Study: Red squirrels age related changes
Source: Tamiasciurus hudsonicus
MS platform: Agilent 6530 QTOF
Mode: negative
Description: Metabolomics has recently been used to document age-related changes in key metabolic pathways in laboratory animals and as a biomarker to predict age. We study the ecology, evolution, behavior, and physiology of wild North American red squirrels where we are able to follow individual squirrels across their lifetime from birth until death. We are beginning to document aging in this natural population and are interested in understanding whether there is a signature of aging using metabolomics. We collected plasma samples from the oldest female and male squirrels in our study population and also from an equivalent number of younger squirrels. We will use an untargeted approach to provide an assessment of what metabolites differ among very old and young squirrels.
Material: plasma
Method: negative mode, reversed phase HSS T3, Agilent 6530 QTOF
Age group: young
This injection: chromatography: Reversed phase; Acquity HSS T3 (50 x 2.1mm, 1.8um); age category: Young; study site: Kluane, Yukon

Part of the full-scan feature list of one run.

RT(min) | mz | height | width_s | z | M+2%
23.08 | 395.192 | 3.2e3 | 5 | 1 | -
23.09 | 455.197 | 6.5e3 | 4 | 1 | -
23.09 | 445.177 | 4.6e3 | 4 | - | -
23.09 | 363.252 | 4.0e3 | 3 | 1 | -
23.09 | 447.166 | 3.2e3 | 5 | - | -
23.09 | 731.482 | 2.5e3 | 4 | - | -
23.10 | 397.336 | 2.1e3 | 3 | - | -
23.11 | 429.179 | 2.0e3 | 4 | - | -
23.11 | 492.351 | 3.4e3 | 3 | - | -
23.11 | 751.620 | 2.6e3 | 3 | - | -
23.12 | 468.217 | 2.9e3 | 6 | 1 | -
23.12 | 621.442 | 2.5e3 | 5 | 1 | -
23.13 | 425.260 | 3.2e3 | 2 | 1 | -
23.13 | 971.525 | 2.9e3 | 5 | 1 | 49
23.13 | 530.236 | 2.3e3 | 3 | - | -
23.13 | 505.211 | 2.0e3 | 5 | - | -
23.14 | 610.409 | 7.0e3 | 3 | 1 | 12
23.15 | 842.557 | 2.3e3 | 3 | 1 | -
23.16 | 327.288 | 3.2e3 | 3 | - | -
23.16 | 437.363 | 3.1e3 | 5 | 1 | -
23.16 | 377.282 | 2.4e3 | 4 | - | -
23.16 | 165.894 | 2.1e3 | 5 | - | -
23.18 | 494.363 | 2.9e3 | 3 | - | -
23.19 | 173.928 | 4.5e3 | 4 | - | -
23.19 | 875.553 | 4.1e3 | 4 | 1 | 55
23.19 | 119.908 | 4.0e3 | 6 | - | -
23.19 | 98.939 | 2.5e3 | 10 | - | -
23.19 | 132.869 | 2.3e3 | 13 | - | -
23.19 | 102.945 | 1.9e3 | 13 | - | -
23.20 | 577.483 | 1.4e4 | 2 | 1 | -
23.20 | 575.466 | 1.1e4 | 2 | 1 | -
23.20 | 119.036 | 8.1e3 | 5 | - | -
23.20 | 491.362 | 7.1e3 | 4 | 1 | -
23.20 | 277.217 | 6.9e3 | 3 | 1 | -
23.20 | 255.233 | 6.9e3 | 2 | 1 | -
23.20 | 439.378 | 6.2e3 | 2 | - | -
23.20 | 561.418 | 6.2e3 | 3 | 1 | -
23.20 | 215.033 | 5.3e3 | 6 | - | -
23.20 | 473.364 | 5.3e3 | 3 | 1 | -
23.20 | 163.898 | 5.0e3 | 6 | - | -
23.20 | 563.432 | 4.9e3 | 3 | - | -
23.20 | 475.378 | 4.7e3 | 2 | - | -
23.20 | 129.936 | 4.2e3 | 5 | - | -
23.20 | 551.446 | 4.1e3 | 3 | - | -
23.20 | 607.455 | 4.0e3 | 3 | - | -
23.20 | 451.374 | 3.8e3 | 3 | - | -
23.20 | 525.393 | 3.1e3 | 2 | - | -
23.20 | 569.415 | 3.1e3 | 3 | - | -
23.20 | 521.382 | 3.0e3 | 2 | - | -
23.20 | 161.045 | 3.0e3 | 4 | - | -
23.20 | 624.431 | 2.8e3 | 3 | - | -
23.20 | 585.419 | 2.8e3 | 4 | - | -
23.20 | 565.447 | 2.8e3 | 3 | - | -
23.20 | 197.022 | 2.7e3 | 5 | - | -
23.20 | 405.301 | 2.2e3 | 4 | - | -
23.20 | 509.385 | 2.0e3 | 4 | - | -
23.21 | 325.185 | 1.0e4 | 6 | 1 | -
23.21 | 535.273 | 7.3e3 | 2 | - | -
23.21 | 337.153 | 6.7e3 | 6 | 1 | -
23.21 | 179.056 | 6.0e3 | 5 | - | -
23.21 | 433.234 | 5.5e3 | 5 | - | -
23.21 | 629.553 | 3.9e3 | 2 | 1 | -
23.21 | 729.624 | 3.6e3 | 3 | 1 | -
23.21 | 425.361 | 3.4e3 | 3 | - | -
23.21 | 445.324 | 3.0e3 | 3 | - | -
23.21 | 701.559 | 2.7e3 | 4 | 1 | -
23.21 | 637.402 | 2.2e3 | 3 | 1 | -
23.21 | 412.193 | 1.2e4 | 5 | - | -
23.21 | 708.464 | 1.1e4 | 4 | 1 | 23
23.21 | 661.435 | 5.0e3 | 6 | 1 | -
23.21 | 411.138 | 4.2e3 | 5 | - | -
23.21 | 659.432 | 4.1e3 | 5 | - | -
23.21 | 680.492 | 3.4e3 | 3 | - | -
23.21 | 128.949 | 3.3e3 | 10 | - | -
23.21 | 601.203 | 2.8e3 | 7 | - | -
23.21 | 481.209 | 2.8e3 | 6 | - | -
23.21 | 442.232 | 2.8e3 | 5 | - | -
23.21 | 398.215 | 2.5e3 | 4 | - | -
23.22 | 932.751 | 1.0e4 | 3 | 1 | 31
23.22 | 460.170 | 6.9e3 | 4 | 1 | 47
23.22 | 101.935 | 6.2e3 | 12 | - | -
23.22 | 489.215 | 5.8e3 | 19 | - | -
23.22 | 691.528 | 4.5e3 | 4 | - | -
23.22 | 684.459 | 4.2e3 | 4 | 1 | 54
23.22 | 568.539 | 2.8e3 | 3 | - | -
23.22 | 946.729 | 2.0e3 | 3 | 1 | -
23.23 | 341.223 | 1.4e4 | 3 | 1 | 33
23.23 | 419.240 | 1.3e4 | 4 | 1 | -
23.23 | 446.190 | 1.1e4 | 4 | 1 | 36
23.23 | 907.727 | 5.6e3 | 3 | 1 | 54
23.23 | 669.461 | 4.9e3 | 5 | 1 | 47
23.23 | 895.772 | 4.6e3 | 3 | 1 | 21
23.23 | 725.491 | 4.4e3 | 4 | 1 | 85
23.23 | 963.756 | 3.4e3 | 3 | 1 | -
23.23 | 719.472 | 3.2e3 | 4 | 1 | -
23.23 | 957.737 | 3.0e3 | 3 | 1 | 33
23.23 | 648.468 | 2.8e3 | 3 | 1 | -
23.23 | 400.178 | 2.7e3 | 3 | - | -
23.23 | 409.139 | 2.6e3 | 4 | - | -
23.23 | 411.202 | 2.4e3 | 4 | - | -
23.23 | 715.469 | 2.2e3 | 3 | - | -
23.24 | 666.453 | 5.0e3 | 3 | 1 | 23
23.24 | 409.209 | 5.0e3 | 6 | - | -
23.24 | 428.189 | 4.9e3 | 4 | - | -
23.24 | 440.156 | 3.7e3 | 3 | 1 | -
23.24 | 889.753 | 2.8e3 | 3 | 1 | -
23.24 | 381.193 | 2.6e3 | 2 | - | -
23.24 | 437.197 | 2.6e3 | 3 | 1 | -
23.24 | 477.197 | 2.1e3 | 5 | - | -
23.24 | 399.193 | 2.1e3 | 3 | - | -
23.24 | 418.160 | 2.1e3 | 3 | - | -
23.25 | 487.228 | 3.2e3 | 5 | - | -
23.25 | 471.196 | 2.4e3 | 3 | - | -
23.27 | 431.197 | 8.7e3 | 3 | 1 | -
23.27 | 433.228 | 5.0e3 | 4 | - | -
23.27 | 818.554 | 2.8e3 | 3 | 1 | -
23.27 | 593.365 | 2.1e3 | 2 | - | -
23.29 | 637.391 | 2.8e3 | 4 | 1 | -
23.30 | 720.500 | 3.9e3 | 3 | - | -
23.31 | 428.181 | 4.7e3 | 4 | - | -
23.31 | 721.495 | 4.2e3 | 3 | 1 | -
23.31 | 536.373 | 4.1e3 | 3 | - | -
23.31 | 429.186 | 2.3e3 | 4 | - | -
23.32 | 482.235 | 1.4e4 | 4 | 1 | 16
23.32 | 377.268 | 1.2e4 | 3 | 1 | -
23.32 | 311.292 | 9.5e3 | 3 | - | -
23.32 | 457.216 | 9.3e3 | 3 | 1 | 45
23.32 | 359.296 | 9.1e3 | 3 | 1 | -
23.32 | 746.516 | 8.2e3 | 3 | 1 | 28
23.32 | 409.205 | 6.4e3 | 3 | 1 | -
23.32 | 447.182 | 5.7e3 | 3 | - | -
23.32 | 614.396 | 5.6e3 | 4 | 1 | 38
23.32 | 345.256 | 5.4e3 | 3 | 1 | 37
23.32 | 692.418 | 4.9e3 | 4 | 1 | -
23.32 | 438.209 | 4.3e3 | 4 | - | -
23.32 | 449.180 | 4.2e3 | 4 | 1 | 28
23.32 | 496.214 | 3.9e3 | 4 | - | -
23.32 | 367.238 | 3.7e3 | 3 | 1 | 39
23.32 | 445.254 | 3.5e3 | 3 | - | -
23.32 | 355.285 | 3.2e3 | 3 | 1 | -
23.32 | 472.207 | 2.3e3 | 4 | 1 | 47
23.32 | 497.211 | 2.1e3 | 4 | - | -
23.32 | 627.223 | 2.1e3 | 4 | 1 | -
23.35 | 231.930 | 1.9e3 | 8 | - | -
23.36 | 650.439 | 4.6e3 | 3 | 1 | -
23.36 | 691.502 | 2.9e3 | 4 | - | -
23.38 | 470.235 | 6.3e3 | 3 | 1 | -
23.38 | 716.400 | 3.5e3 | 4 | 1 | -
23.38 | 426.208 | 3.0e3 | 2 | - | -
23.38 | 722.513 | 2.4e3 | 3 | - | -
23.38 | 333.255 | 2.3e3 | 3 | - | -
23.39 | 279.233 | 1.0e4 | 3 | 1 | -
23.39 | 527.411 | 8.1e3 | 2 | 1 | -
23.39 | 563.433 | 6.2e3 | 3 | 1 | -
23.39 | 281.249 | 5.7e3 | 3 | 1 | -
23.39 | 846.586 | 4.9e3 | 5 | 1 | 19
23.39 | 565.448 | 4.9e3 | 3 | 1 | 22
23.39 | 277.217 | 4.8e3 | 3 | - | -
23.39 | 255.233 | 3.9e3 | 3 | 1 | -
23.39 | 593.476 | 3.2e3 | 3 | - | -
23.39 | 571.435 | 3.2e3 | 3 | - | -
23.39 | 481.332 | 3.1e3 | 5 | 1 | -
23.39 | 501.395 | 3.0e3 | 3 | 1 | -
23.39 | 424.229 | 2.7e3 | 8 | - | -
23.39 | 549.447 | 2.7e3 | 3 | 1 | -
23.39 | 391.289 | 2.4e3 | 3 | - | -
23.39 | 365.267 | 2.3e3 | 4 | - | -
23.39 | 611.430 | 2.3e3 | 4 | 1 | 26
23.39 | 477.306 | 2.2e3 | 9 | - | -
23.39 | 102.946 | 2.1e3 | 9 | - | -
23.39 | 579.495 | 2.0e3 | 2 | - | -
23.40 | 119.036 | 6.7e3 | 4 | - | -
23.40 | 369.336 | 6.6e3 | 2 | - | -
23.40 | 197.021 | 2.0e3 | 5 | - | -
23.42 | 717.517 | 2.0e3 | 5 | 1 | -
23.44 | 335.296 | 3.9e3 | 3 | 1 | -
23.45 | 385.311 | 6.2e3 | 3 | 1 | -
23.45 | 842.554 | 2.7e3 | 5 | 1 | -
23.45 | 102.945 | 2.2e3 | 20 | - | -
23.45 | 663.277 | 2.1e3 | 23 | 1 | -
23.46 | 433.237 | 6.1e3 | 21 | 1 | -
23.47 | 583.374 | 2.3e3 | 3 | 1 | 47
23.47 | 561.380 | 1.9e3 | 3 | - | -
23.52 | 638.440 | 5.9e3 | 4 | 1 | -
23.52 | 716.487 | 2.8e3 | 4 | 1 | -
23.52 | 844.569 | 3.6e3 | 4 | 1 | -
23.53 | 785.545 | 1.2e4 | 3 | 1 | 15
23.53 | 775.517 | 2.7e3 | 3 | 1 | 51
23.53 | 853.533 | 1.9e3 | 4 | - | -
23.54 | 627.402 | 1.9e3 | 3 | - | -
23.55 | 873.541 | 2.7e3 | 3 | 1 | 60
23.57 | 575.467 | 6.4e3 | 4 | 1 | -
23.57 | 136.893 | 5.0e3 | 23 | - | -
23.57 | 652.455 | 2.5e3 | 5 | 1 | -
23.58 | 857.519 | 7.0e3 | 23 | - | -
23.58 | 138.894 | 2.4e3 | 17 | - | -
23.60 | 846.583 | 3.7e3 | 4 | 1 | -
23.61 | 858.523 | 3.6e3 | 28 | - | -
23.61 | 751.556 | 2.1e3 | 7 | 1 | -
23.61 | 132.941 | 2.0e3 | 15 | - | -
23.61 | 818.552 | 2.0e3 | 7 | - | -
23.62 | 577.429 | 2.6e3 | 11 | 1 | -
23.63 | 917.557 | 1.9e3 | 5 | - | -
23.64 | 326.187 | 4.2e3 | 38 | - | -
23.65 | 816.540 | 3.1e3 | 6 | 1 | -
23.67 | 484.250 | 1.2e4 | 4 | 1 | 11
23.67 | 459.227 | 5.5e3 | 4 | 1 | 37
23.67 | 750.548 | 4.2e3 | 3 | - | -
23.67 | 379.282 | 3.8e3 | 3 | - | -
23.67 | 787.524 | 3.7e3 | 4 | - | -
23.67 | 449.198 | 3.6e3 | 3 | - | -
23.67 | 451.193 | 3.3e3 | 3 | - | -
23.67 | 440.222 | 3.1e3 | 4 | - | -
23.67 | 749.544 | 2.9e3 | 4 | - | -
23.67 | 498.231 | 2.9e3 | 3 | - | -
23.67 | 386.237 | 2.4e3 | 16 | 1 | -
23.67 | 474.220 | 2.2e3 | 4 | - | -
23.67 | 709.505 | 4.9e3 | 4 | 1 | 51
23.67 | 769.547 | 3.3e3 | 5 | 1 | -
23.69 | 682.391 | 3.4e3 | 13 | 1 | -
23.69 | 615.491 | 2.5e3 | 5 | 1 | -
23.71 | 642.427 | 4.1e3 | 4 | 1 | 39
23.72 | 447.348 | 2.3e3 | 4 | - | -
23.72 | 752.542 | 1.9e3 | 5 | 1 | 56
23.73 | 337.311 | 7.9e3 | 3 | 1 | -
23.73 | 787.558 | 3.3e3 | 6 | 1 | 29
23.74 | 510.266 | 3.9e3 | 3 | - | -
23.75 | 772.518 | 9.4e3 | 4 | 1 | 16
23.75 | 684.406 | 5.6e3 | 7 | 1 | 22
23.75 | 685.407 | 3.6e3 | 3 | 1 | -
23.75 | 840.509 | 2.2e3 | 4 | 1 | -
23.75 | 579.442 | 2.2e3 | 13 | 1 | -
23.76 | 735.521 | 8.6e3 | 4 | 1 | 45
23.76 | 881.517 | 3.5e3 | 6 | - | -
23.76 | 842.554 | 2.9e3 | 4 | 1 | -
23.76 | 718.504 | 2.0e3 | 4 | - | -
23.77 | 813.526 | 9.0e3 | 5 | 1 | -
23.77 | 803.513 | 2.2e3 | 4 | 1 | 47
23.77 | 815.513 | 2.3e3 | 4 | - | -
23.78 | 812.503 | 9.8e3 | 5 | - | -
23.78 | 890.518 | 9.4e3 | 4 | 1 | 17
23.78 | 958.504 | 3.6e3 | 5 | 1 | 24
23.78 | 880.489 | 2.7e3 | 5 | - | -
23.78 | 507.274 | 2.1e3 | 10 | 1 | -
23.79 | 710.595 | 1.9e3 | 3 | - | -
23.80 | 818.556 | 1.0e4 | 4 | 1 | 18
23.80 | 808.527 | 2.0e3 | 4 | 1 | 89
23.81 | 765.576 | 8.5e3 | 4 | 1 | 16
23.81 | 207.923 | 2.5e3 | 31 | - | -
23.81 | 755.547 | 2.0e3 | 4 | - | -
23.84 | 248.961 | 3.8e3 | 72 | - | -
23.85 | 153.869 | 2.2e3 | 8 | - | -
23.86 | 723.522 | 7.7e3 | 4 | 1 | 44
23.86 | 791.509 | 2.5e3 | 4 | 1 | 40
23.87 | 798.529 | 1.4e4 | 8 | 1 | 16
23.87 | 801.537 | 8.0e3 | 4 | 1 | 15
23.87 | 869.527 | 3.5e3 | 4 | 1 | -
23.87 | 763.559 | 3.0e3 | 4 | 1 | -
23.87 | 788.505 | 2.4e3 | 6 | 1 | 49
23.87 | 862.540 | 2.2e3 | 3 | - | -
23.88 | 872.545 | 6.2e3 | 4 | 1 | 22
23.90 | 684.407 | 4.8e3 | 4 | 1 | 23
23.90 | 136.891 | 2.7e3 | 4 | - | -
23.90 | 446.376 | 2.7e3 | 4 | 1 | -
23.90 | 102.946 | 2.1e3 | 8 | - | -
23.90 | 363.328 | 1.9e3 | 3 | - | -
23.91 | 173.927 | 9.5e3 | 8 | - | -
23.91 | 163.897 | 8.5e3 | 7 | - | -
23.91 | 119.908 | 6.9e3 | 7 | - | -
23.91 | 866.516 | 3.5e3 | 7 | 1 | -
23.91 | 165.895 | 3.2e3 | 7 | - | -
23.91 | 145.926 | 3.1e3 | 9 | - | -
23.91 | 121.905 | 2.6e3 | 7 | - | -
23.91 | 205.840 | 2.0e3 | 7 | - | -
23.91 | 449.364 | 1.9e3 | 3 | - | -
23.92 | 129.936 | 8.8e3 | 14 | - | -
23.92 | 132.939 | 2.2e3 | 3 | - | -
23.92 | 207.837 | 1.9e3 | 7 | - | -
23.92 | 352.917 | 1.9e3 | 9 | 1 | -
23.92 | 305.179 | 1.2e4 | 4 | 1 | 10
23.92 | 591.395 | 5.9e3 | 4 | 1 | -
23.92 | 362.946 | 5.8e3 | 6 | 1 | -
23.92 | 132.868 | 3.3e3 | 20 | - | -
23.92 | 348.946 | 3.3e3 | 5 | 1 | -
23.93 | 916.534 | 7.7e3 | 3 | 1 | 18
23.93 | 173.957 | 6.8e3 | 13 | - | -
23.93 | 838.517 | 5.5e3 | 3 | 1 | 55
23.93 | 174.956 | 4.4e3 | 66 | - | -
23.93 | 231.932 | 4.0e3 | 12 | - | -
23.93 | 134.865 | 3.1e3 | 17 | - | -
23.93 | 984.519 | 3.0e3 | 3 | 1 | 24
23.93 | 203.972 | 3.0e3 | 5 | - | -
23.93 | 376.926 | 2.2e3 | 6 | 1 | -
23.93 | 906.503 | 2.2e3 | 3 | 1 | 43
23.94 | 774.530 | 1.4e4 | 3 | 1 | -
23.94 | 842.519 | 2.5e3 | 3 | 1 | -
23.94 | 764.512 | 2.4e3 | 5 | 1 | -
23.94 | 159.947 | 2.0e3 | 16 | - | -
23.96 | 786.530 | 1.3e4 | 4 | 1 | -
23.97 | 744.562 | 3.5e3 | 4 | 1 | -
23.97 | 760.495 | 2.1e3 | 4 | 1 | -
23.98 | 817.518 | 4.6e3 | 6 | - | -
23.99 | 736.492 | 1.4e4 | 3 | 1 | 14
24.01 | 581.515 | 5.1e3 | 3 | 1 | -
24.02 | 882.504 | 4.5e3 | 7 | 1 | 46
24.02 | 954.502 | 2.4e3 | 8 | 1 | -
24.02 | 910.491 | 2.3e3 | 7 | 1 | -
24.02 | 960.519 | 6.4e3 | 5 | 1 | 21
24.04 | 898.561 | 5.5e3 | 3 | 1 | 20
24.04 | 119.908 | 3.5e3 | 4 | - | -
24.06 | 888.559 | 2.4e3 | 4 | - | -
24.07 | 883.538 | 4.5e3 | 6 | 1 | -
24.07 | 805.528 | 3.9e3 | 6 | 1 | 42
24.07 | 836.543 | 3.6e3 | 4 | 1 | -
24.07 | 820.567 | 2.0e3 | 4 | - | -
24.08 | 459.348 | 9.8e3 | 3 | 1 | 7
24.08 | 833.518 | 9.8e3 | 9 | 1 | 18
24.08 | 659.513 | 5.8e3 | 3 | 1 | -
24.08 | 580.494 | 3.3e3 | 3 | - | -
24.09 | 720.518 | 7.2e3 | 4 | 1 | 12
24.09 | 501.452 | 3.0e3 | 3 | 1 | -
24.09 | 661.399 | 2.8e3 | 4 | - | -
24.09 | 877.529 | 2.5e3 | 4 | 1 | 17
24.11 | 653.584 | 3.8e3 | 4 | 1 | -
24.11 | 507.273 | 2.6e3 | 19 | - | -
24.12 | 942.544 | 3.6e3 | 3 | 1 | 22
24.12 | 864.532 | 3.1e3 | 4 | 1 | 54
24.12 | 643.554 | 2.2e3 | 4 | 1 | 58
24.12 | 786.510 | 3.0e3 | 8 | - | -
24.14 | 986.535 | 3.1e3 | 3 | 1 | 22
24.14 | 880.533 | 2.6e3 | 3 | - | -
24.14 | 908.520 | 2.4e3 | 3 | 1 | 42
24.14 | 362.946 | 2.2e3 | 4 | - | -
24.14 | 590.491 | 2.0e3 | 3 | - | -
24.15 | 840.532 | 1.4e4 | 4 | 1 | 48
24.15 | 918.548 | 1.3e4 | 3 | 1 | 17
24.15 | 600.521 | 9.7e3 | 3 | 1 | 9
24.15 | 710.595 | 4.1e3 | 4 | 1 | -
24.15 | 936.512 | 1.9e3 | 4 | 1 | 28
24.16 | 788.975 | 8.9e3 | 25 | 1 | -
24.16 | 491.360 | 7.3e3 | 18 | 1 | 18
24.18 | 553.425 | 2.0e3 | 4 | 1 | -
24.19 | 568.494 | 3.3e3 | 4 | - | -
24.20 | 407.314 | 1.0e4 | 4 | 1 | 4
24.20 | 487.258 | 8.9e3 | 4 | 1 | 50
24.20 | 982.747 | 6.8e3 | 6 | 1 | 24
24.20 | 468.255 | 6.3e3 | 5 | 1 | 12
24.20 | 781.585 | 3.7e3 | 3 | 1 | 58
24.20 | 700.490 | 1.9e3 | 4 | 1 | -
24.21 | 559.472 | 4.4e3 | 5 | 1 | 11
24.22 | 720.498 | 6.1e3 | 6 | 1 | -
24.23 | 790.520 | 1.4e4 | 8 | 1 | 44
24.24 | 773.579 | 7.3e3 | 4 | 1 | 18
24.26 | 868.534 | 1.0e4 | 5 | 1 | 19
24.26 | 134.867 | 2.4e3 | 18 | - | -
24.26 | 858.516 | 1.9e3 | 16 | 1 | 48
24.27 | 217.952 | 1.2e4 | 10 | 1 | -
24.27 | 936.520 | 2.1e3 | 4 | 1 | -
24.27 | 231.931 | 2.9e3 | 9 | - | -
24.27 | 886.528 | 2.3e3 | 15 | - | -
24.27 | 838.560 | 2.1e3 | 4 | 1 | -
24.28 | 776.545 | 5.2e3 | 5 | 1 | 19
24.28 | 365.342 | 5.0e3 | 4 | 1 | -
24.28 | 173.959 | 4.3e3 | 3 | - | -
24.28 | 962.536 | 2.8e3 | 5 | 1 | 24
24.28 | 884.522 | 2.7e3 | 5 | - | -
24.28 | 900.576 | 2.2e3 | 7 | 1 | 25
24.28 | 362.946 | 2.0e3 | 8 | - | -
24.29 | 810.563 | 2.2e3 | 5 | 1 | -
24.31 | 749.582 | 9.1e3 | 4 | 1 | 15
24.32 | 477.305 | 1.9e3 | 14 | 1 | -
24.32 | 173.930 | 7.9e3 | 3 | - | -
24.33 | 732.497 | 2.8e3 | 5 | 1 | -
24.34 | 840.536 | 7.5e3 | 5 | 1 | 64
24.34 | 918.547 | 6.3e3 | 4 | 1 | -
24.36 | 761.582 | 5.1e3 | 3 | - | -
24.36 | 866.551 | 2.0e3 | 5 | 1 | -
24.37 | 293.179 | 6.0e3 | 9 | 1 | -
24.37 | 770.513 | 1.2e4 | 5 | 1 | -
24.37 | 814.561 | 6.0e3 | 8 | 1 | -
24.37 | 704.523 | 2.1e3 | 4 | 1 | -
24.38 | 555.443 | 7.5e3 | 5 | 1 | 10
24.42 | 708.498 | 5.4e3 | 4 | 1 | -
24.46 | 772.531 | 4.7e3 | 5 | 1 | -
24.49 | 722.514 | 1.2e4 | 4 | 1 | 14
24.49 | 726.509 | 6.3e3 | 4 | 1 | -
24.49 | 572.482 | 4.9e3 | 3 | 1 | 37
24.50 | 706.543 | 2.4e3 | 4 | 1 | -
24.51 | 870.548 | 8.3e3 | 4 | 1 | 16
24.52 | 836.582 | 4.8e3 | 4 | 1 | 20
24.52 | 710.514 | 6.8e3 | 4 | 1 | 13
24.53 | 920.563 | 7.5e3 | 4 | 1 | 16
24.53 | 938.524 | 2.0e3 | 5 | 1 | -
24.54 | 842.550 | 1.2e4 | 5 | 1 | 45
24.54 | 749.533 | 3.6e3 | 5 | - | -
24.55 | 353.342 | 2.8e3 | 4 | 1 | -
24.56 | 790.556 | 4.0e3 | 4 | 1 | -
24.56 | 776.529 | 3.7e3 | 5 | 1 | 23
24.57 | 786.565 | 2.5e3 | 5 | - | -
24.58 | 725.531 | 3.3e3 | 5 | 1 | 20
